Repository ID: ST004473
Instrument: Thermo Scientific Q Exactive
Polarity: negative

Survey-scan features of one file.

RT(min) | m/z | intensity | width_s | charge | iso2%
10.75 | 308.013 | 1.5e5 | 23 | 1 | -
10.75 | 95.010 | 7.2e4 | 50 | - | -
10.75 | 186.104 | 6.9e4 | 112 | - | -
10.75 | 379.091 | 6.7e4 | 18 | - | -
10.77 | 138.020 | 3.1e5 | 211 | - | -
10.77 | 242.041 | 1.2e5 | 37 | - | -
10.77 | 159.066 | 7.6e4 | 27 | - | -
10.77 | 560.166 | 3.5e4 | 10 | - | -
10.77 | 326.111 | 3.4e4 | 105 | - | -
10.77 | 397.102 | 3.4e4 | 14 | - | -
10.80 | 116.035 | 6.9e4 | 7 | - | -
10.80 | 232.979 | 5.9e4 | 68 | - | -
10.82 | 130.040 | 2.1e5 | 21 | - | -
10.82 | 116.086 | 2.0e5 | 14 | - | -
10.82 | 116.056 | 1.3e5 | 6 | - | -
10.82 | 94.951 | 7.3e4 | 27 | - | -
10.82 | 116.089 | 7.0e4 | 6 | - | -
10.82 | 348.006 | 6.6e4 | 20 | - | -
10.82 | 324.045 | 5.7e4 | 23 | - | -
10.82 | 173.045 | 4.5e4 | 14 | - | -
10.84 | 117.034 | 2.0e5 | 14 | - | -
10.84 | 122.022 | 8.5e4 | 24 | - | -
10.84 | 214.049 | 8.3e4 | 16 | - | -
10.84 | 534.152 | 6.1e4 | 21 | 1 | -
10.84 | 319.128 | 4.9e4 | 10 | - | -
10.84 | 160.935 | 4.7e4 | 6 | - | -
10.84 | 258.921 | 4.6e4 | 50 | - | -
10.87 | 255.133 | 4.1e5 | 11 | 1 | -
10.87 | 212.060 | 3.9e5 | 16 | - | -
10.87 | 233.151 | 1.3e5 | 11 | - | -
10.87 | 211.000 | 9.7e4 | 47 | - | -
10.87 | 294.030 | 8.9e4 | 18 | - | -
10.87 | 289.071 | 8.8e4 | 13 | - | -
10.87 | 114.056 | 7.2e4 | 18 | - | -
10.87 | 258.083 | 7.0e4 | 14 | - | -
10.87 | 232.013 | 5.9e4 | 14 | - | -
10.87 | 339.200 | 5.9e4 | 20 | - | -
10.87 | 166.957 | 4.1e4 | 30 | - | -
10.87 | 291.066 | 3.6e4 | 8 | - | -
10.87 | 111.009 | 3.6e4 | 11 | - | -
10.89 | 76.970 | 3.8e5 | 34 | - | -
10.89 | 200.054 | 2.1e5 | 16 | - | -
10.89 | 292.034 | 2.0e5 | 17 | - | -
10.89 | 349.092 | 1.7e5 | 11 | - | -
10.89 | 125.899 | 1.4e5 | 20 | - | -
10.89 | 325.185 | 1.0e5 | 43 | - | -
10.89 | 120.016 | 9.8e4 | 67 | - | -
10.89 | 130.135 | 8.9e4 | 10 | - | -
10.89 | 351.087 | 7.0e4 | 11 | - | -
10.89 | 80.012 | 5.1e4 | 33 | - | -
10.89 | 99.045 | 5.0e4 | 46 | - | -
10.89 | 274.061 | 4.7e4 | 16 | - | -
10.89 | 232.050 | 4.6e4 | 16 | - | -
10.89 | 236.096 | 3.8e4 | 8 | - | -
10.89 | 187.061 | 3.8e4 | 24 | - | -
10.89 | 276.932 | 3.6e4 | 53 | - | -
10.89 | 164.978 | 3.5e4 | 31 | - | -
10.89 | 134.025 | 3.4e4 | 43 | - | -
10.89 | 174.955 | 3.4e4 | 70 | - | -
10.91 | 106.041 | 4.0e5 | 7 | - | -
10.91 | 129.092 | 2.4e5 | 161 | - | -
10.91 | 125.900 | 2.1e5 | 18 | - | -
10.91 | 225.015 | 1.3e5 | 17 | - | -
10.91 | 92.928 | 1.2e5 | 6 | - | -
10.91 | 132.868 | 1.1e5 | 18 | - | -
10.91 | 119.947 | 9.7e4 | 24 | - | -
10.91 | 180.145 | 8.3e4 | 10 | - | -
10.91 | 134.865 | 7.5e4 | 16 | - | -
10.91 | 180.926 | 7.0e4 | 27 | - | -
10.91 | 134.866 | 7.0e4 | 14 | - | -
10.91 | 127.897 | 6.7e4 | 21 | - | -
10.91 | 238.067 | 6.5e4 | 16 | - | -
10.91 | 190.040 | 5.7e4 | 13 | - | -
10.91 | 107.036 | 5.3e4 | 24 | - | -
10.91 | 254.107 | 5.3e4 | 13 | - | -
10.91 | 164.035 | 4.7e4 | 28 | - | -
10.91 | 174.030 | 4.6e4 | 11 | - | -
10.91 | 91.030 | 3.5e4 | 14 | - | -
10.91 | 165.041 | 3.4e4 | 91 | - | -
10.94 | 101.061 | 4.0e5 | 160 | - | -
10.94 | 114.937 | 6.8e4 | 21 | - | -
10.94 | 222.016 | 6.4e4 | 17 | - | -
10.94 | 262.029 | 5.5e4 | 16 | - | -
10.94 | 225.052 | 4.9e4 | 18 | - | -
10.96 | 154.947 | 3.0e5 | 73 | - | -
10.96 | 182.989 | 6.1e4 | 44 | - | -
10.96 | 147.947 | 5.0e4 | 18 | - | -
10.96 | 137.028 | 4.1e4 | 26 | - | -
10.96 | 331.094 | 3.8e4 | 21 | - | -
10.98 | 116.058 | 2.1e5 | 11 | 1 | -
10.98 | 134.973 | 6.1e4 | 50 | - | -
10.98 | 122.967 | 5.2e4 | 34 | - | -
10.98 | 297.153 | 4.8e4 | 57 | - | -
10.98 | 96.985 | 4.5e4 | 70 | - | -
11.01 | 87.045 | 3.2e5 | 52 | - | -
11.01 | 183.005 | 9.2e4 | 68 | - | -
11.01 | 166.015 | 6.9e4 | 62 | - | -
11.01 | 121.014 | 5.9e4 | 72 | - | -
11.03 | 96.977 | 1.6e5 | 74 | - | -
11.03 | 157.098 | 4.1e4 | 17 | - | -
11.05 | 116.058 | 9.8e4 | 11 | - | -
11.05 | 98.949 | 4.0e4 | 67 | - | -
11.08 | 286.974 | 5.4e4 | 38 | - | -
11.08 | 101.981 | 5.1e4 | 43 | - | -
11.10 | 131.035 | 2.3e5 | 13 | - | -
11.10 | 112.986 | 2.2e5 | 31 | - | -
11.10 | 100.986 | 1.3e5 | 43 | - | -
11.10 | 144.975 | 9.2e4 | 34 | - | -
11.10 | 140.964 | 7.3e4 | 10 | - | -
11.10 | 94.951 | 6.7e4 | 10 | - | -
11.13 | 130.135 | 1.6e5 | 16 | - | -
11.13 | 95.010 | 6.3e4 | 11 | - | -
11.13 | 117.116 | 4.9e4 | 11 | - | -
11.13 | 184.968 | 3.5e4 | 23 | - | -
11.15 | 172.958 | 4.2e5 | 73 | - | -
11.15 | 204.971 | 2.1e5 | 34 | - | -
11.15 | 188.939 | 1.9e5 | 29 | - | -
11.15 | 246.981 | 9.8e4 | 43 | - | -
11.15 | 173.958 | 4.6e4 | 71 | - | -
11.15 | 310.935 | 4.5e4 | 23 | - | -
11.17 | 181.009 | 3.3e5 | 41 | - | -
11.17 | 162.960 | 3.0e5 | 31 | - | -
11.17 | 228.932 | 1.9e5 | 27 | - | -
11.17 | 176.984 | 9.8e4 | 67 | - | -
11.20 | 141.071 | 7.0e4 | 11 | - | -
11.22 | 204.913 | 5.4e4 | 27 | - | -
11.22 | 244.906 | 3.7e4 | 22 | - | -
11.25 | 270.943 | 1.0e5 | 30 | - | -
11.25 | 294.904 | 5.7e4 | 24 | - | -
11.25 | 334.897 | 4.3e4 | 19 | - | -
11.25 | 206.950 | 3.6e4 | 37 | - | -
11.27 | 143.991 | 6.9e4 | 33 | - | -
11.29 | 145.051 | 1.3e5 | 20 | - | -
11.34 | 130.040 | 1.6e5 | 36 | - | -
11.34 | 236.953 | 7.0e4 | 11 | - | -
11.37 | 73.020 | 1.8e5 | 6 | - | -
11.37 | 131.044 | 1.5e5 | 6 | - | -
11.37 | 116.036 | 5.5e4 | 16 | - | -
11.37 | 326.050 | 3.6e4 | 6 | - | -
11.39 | 359.125 | 3.1e5 | 22 | - | -
11.39 | 185.158 | 2.9e5 | 11 | - | -
11.39 | 475.134 | 1.4e5 | 20 | - | -
11.39 | 283.998 | 5.9e4 | 14 | - | -
11.39 | 303.012 | 3.4e4 | 18 | - | -
11.41 | 381.107 | 4.7e4 | 11 | - | -
11.41 | 517.181 | 3.6e4 | 11 | - | -
11.44 | 116.112 | 2.7e5 | 10 | - | -
11.44 | 248.195 | 7.6e4 | 22 | - | -
11.44 | 114.016 | 3.7e4 | 15 | - | -
11.46 | 145.030 | 3.6e5 | 38 | - | -
11.46 | 360.128 | 7.9e4 | 18 | - | -
11.46 | 288.054 | 6.2e4 | 15 | - | -
11.46 | 545.208 | 6.1e4 | 6 | - | -
11.46 | 301.152 | 4.8e4 | 8 | - | -
11.48 | 75.009 | 3.9e5 | 44 | - | -
11.48 | 207.058 | 2.6e5 | 31 | - | -
11.48 | 158.034 | 1.6e5 | 39 | - | -
11.48 | 250.076 | 1.6e5 | 24 | - | -
11.48 | 251.048 | 1.1e5 | 28 | - | -
11.48 | 269.059 | 9.0e4 | 29 | - | -
11.48 | 145.003 | 6.7e4 | 22 | - | -
11.48 | 287.090 | 5.9e4 | 13 | - | -
11.48 | 259.077 | 5.4e4 | 10 | - | -
11.48 | 101.013 | 4.7e4 | 13 | - | -
11.48 | 207.031 | 4.1e4 | 18 | - | -
11.48 | 110.976 | 3.5e4 | 10 | - | -
11.51 | 220.948 | 1.5e5 | 28 | - | -
11.51 | 120.987 | 6.3e4 | 18 | - | -
11.51 | 116.035 | 5.6e4 | 8 | - | -
11.51 | 222.944 | 5.0e4 | 26 | - | -
11.51 | 99.047 | 4.1e4 | 30 | - | -
11.51 | 114.992 | 4.0e4 | 18 | - | -
11.51 | 228.205 | 3.5e4 | 108 | - | -
11.51 | 193.062 | 3.4e4 | 29 | - | -
11.53 | 205.052 | 2.4e5 | 26 | - | -
11.53 | 380.153 | 1.5e5 | 8 | - | -
11.53 | 130.040 | 1.5e5 | 18 | - | -
11.53 | 130.061 | 1.1e5 | 41 | - | -
11.53 | 343.075 | 8.1e4 | 24 | - | -
11.53 | 334.128 | 7.5e4 | 15 | - | -
11.53 | 143.035 | 6.0e4 | 13 | - | -
11.53 | 350.156 | 5.7e4 | 15 | - | -
11.53 | 566.234 | 4.3e4 | 17 | - | -
11.53 | 84.009 | 4.3e4 | 13 | - | -
11.55 | 158.939 | 1.8e5 | 26 | - | -
11.55 | 131.035 | 1.3e5 | 11 | - | -
11.55 | 144.027 | 5.5e4 | 31 | - | -
11.55 | 223.156 | 4.6e4 | 13 | - | -
11.55 | 225.027 | 4.4e4 | 20 | - | -
11.58 | 186.080 | 3.9e5 | 19 | - | -
11.58 | 156.027 | 3.8e5 | 34 | - | -
11.58 | 120.057 | 2.7e5 | 21 | - | -
11.58 | 365.147 | 1.2e5 | 11 | - | -
11.58 | 121.033 | 8.6e4 | 7 | - | -
11.58 | 413.116 | 8.6e4 | 18 | - | -
11.58 | 249.069 | 8.1e4 | 35 | - | -
11.58 | 283.054 | 5.2e4 | 17 | - | -
11.58 | 308.129 | 5.0e4 | 8 | - | -
11.58 | 137.987 | 4.1e4 | 18 | - | -
11.58 | 543.192 | 4.1e4 | 18 | - | -
